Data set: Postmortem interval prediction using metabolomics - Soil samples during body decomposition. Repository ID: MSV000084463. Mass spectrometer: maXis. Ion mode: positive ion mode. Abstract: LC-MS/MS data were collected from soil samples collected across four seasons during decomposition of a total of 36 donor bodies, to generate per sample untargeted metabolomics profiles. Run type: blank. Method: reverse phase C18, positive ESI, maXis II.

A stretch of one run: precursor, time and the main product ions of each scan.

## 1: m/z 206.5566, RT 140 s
105.032/1000
160.934/54
160.983/130
187.098/135
189.116/365
197.016/181

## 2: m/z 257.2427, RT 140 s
89.059/172
123.125/140
138.954/164
176.942/117
177.151/172
180.142/105
188.916/123
235.053/111
239.131/137
240.154/146
244.010/126
257.245/1000

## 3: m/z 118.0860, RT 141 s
118.039/327
118.089/1000

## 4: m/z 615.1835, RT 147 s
301.071/151
302.075/52
337.005/61
337.103/1000
338.079/75
338.107/302
339.113/68

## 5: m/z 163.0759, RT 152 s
105.034/1000
155.052/137

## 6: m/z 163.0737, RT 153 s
105.033/803
163.076/1000

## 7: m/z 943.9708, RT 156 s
241.910/492
261.109/969
320.912/508
337.097/600
345.751/277
366.106/246
371.077/646
408.051/661
432.895/677
433.936/554
437.194/830
451.894/538
457.098/415
493.157/554
545.934/461
565.894/415
577.014/769
585.948/415
621.924/569
635.322/723
657.926/1000
659.375/261
791.970/538
845.952/661
853.073/538
880.455/415
902.032/569
902.865/431
904.035/477
940.714/354
941.465/400

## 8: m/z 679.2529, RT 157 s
337.048/70
337.103/491
338.106/148
365.134/1000
366.140/182

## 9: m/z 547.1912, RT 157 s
233.078/131
337.102/1000
338.105/172

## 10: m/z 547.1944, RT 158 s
233.074/108
337.017/50
337.103/1000
338.109/193

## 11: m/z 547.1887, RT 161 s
233.075/106
337.103/1000
338.108/204

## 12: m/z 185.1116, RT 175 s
99.039/169
104.896/197
115.058/169
121.105/97
132.995/177
163.111/179
181.122/100
185.111/1000

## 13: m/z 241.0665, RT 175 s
99.062/465
105.039/472
160.937/153
163.078/250
164.083/1000
164.115/264
172.142/201
172.997/153
181.028/417
181.061/361
181.161/354
195.137/299
201.161/104

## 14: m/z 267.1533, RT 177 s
134.977/60
156.147/52
195.156/51
205.197/35
208.106/62
215.059/78
221.154/65
231.140/71
249.124/53
251.227/57
265.254/136
267.157/1000

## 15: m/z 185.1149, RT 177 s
99.029/94
105.035/234
125.061/385
139.103/143
163.119/392
185.112/1000

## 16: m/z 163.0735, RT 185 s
105.007/1000
105.017/824
105.040/865
106.022/473
107.052/811

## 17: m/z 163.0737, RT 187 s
105.034/278
107.066/36
121.066/90
163.073/1000

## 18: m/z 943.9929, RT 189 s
139.915/321
337.095/372
416.070/461
451.360/192
452.869/654
491.953/436
583.161/551
590.033/397
613.071/321
638.036/833
663.134/795
664.356/1000
677.988/423
691.088/385
887.892/218
901.960/474
926.676/244
931.311/295

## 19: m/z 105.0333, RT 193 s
105.009/144
105.035/1000
105.205/60

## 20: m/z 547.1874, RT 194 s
233.082/107
337.105/1000
338.105/269
339.117/44

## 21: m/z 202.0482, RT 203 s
108.052/1000
126.110/625

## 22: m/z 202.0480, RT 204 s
87.014/117
105.030/375
115.031/130
137.095/140
139.825/46
185.105/148
202.049/1000

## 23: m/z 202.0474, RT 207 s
95.067/144
165.069/149
166.086/125
178.997/110
185.083/39
202.048/1000

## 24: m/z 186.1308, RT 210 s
89.040/156
125.058/134
139.109/153
140.111/142
143.988/150
146.097/136
163.113/1000
167.080/181
168.086/279
181.124/223
181.957/75

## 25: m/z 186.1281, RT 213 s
105.037/154
117.074/107
121.041/128
127.096/74
145.095/132
145.108/163
163.051/140
163.086/86
163.118/1000
167.075/101
181.124/305
186.126/344

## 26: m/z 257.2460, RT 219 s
101.065/170
163.059/74
172.137/225
215.185/170
217.063/196
233.054/132
241.080/42
241.122/135
247.088/103
257.242/1000

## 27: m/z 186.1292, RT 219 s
98.990/198
111.112/320
126.117/234
127.087/225
145.094/225
163.077/248
163.117/1000
164.997/54
165.044/266
181.101/54
181.124/752
182.133/108

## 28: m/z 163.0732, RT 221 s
105.034/306
106.028/115
107.072/130
139.962/41
163.073/1000

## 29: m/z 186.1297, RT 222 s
99.062/166
127.091/206
128.101/127
143.944/84
145.107/151
163.074/122
163.118/821
164.120/141
167.065/136
181.128/1000
186.131/995

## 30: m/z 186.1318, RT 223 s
119.997/112
123.076/128
145.102/219
163.048/97
163.112/988
164.114/182
181.124/290
182.856/81
186.128/1000
